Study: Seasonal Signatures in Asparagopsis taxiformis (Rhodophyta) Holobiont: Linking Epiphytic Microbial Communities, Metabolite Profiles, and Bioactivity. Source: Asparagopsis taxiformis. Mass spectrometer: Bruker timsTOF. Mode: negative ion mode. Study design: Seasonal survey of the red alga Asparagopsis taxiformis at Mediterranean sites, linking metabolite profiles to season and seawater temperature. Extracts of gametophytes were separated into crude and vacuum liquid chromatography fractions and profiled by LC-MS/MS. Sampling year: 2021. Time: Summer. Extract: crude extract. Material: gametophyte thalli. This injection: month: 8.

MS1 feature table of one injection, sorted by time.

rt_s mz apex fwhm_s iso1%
873 240.0784 2.0e3 57 -
873 299.0437 1.8e3 40 -
873 381.3726 1.7e3 20 -
873 643.5737 1.3e3 18 -
874 444.2433 6.7e3 34 -
874 116.9723 1.2e3 5 -
875 445.2384 9.8e3 36 31
877 369.2996 1.5e3 5 -
879 238.9117 4.4e3 21 -
879 239.2016 2.8e3 6 -
879 471.2224 1.3e3 13 -
882 237.9153 2.0e3 15 -
883 525.2104 1.9e3 24 -
883 184.8634 1.6e3 29 -
884 443.1403 4.4e3 6 -
885 178.9447 1.5e3 15 -
885 156.9545 1.4e3 8 -
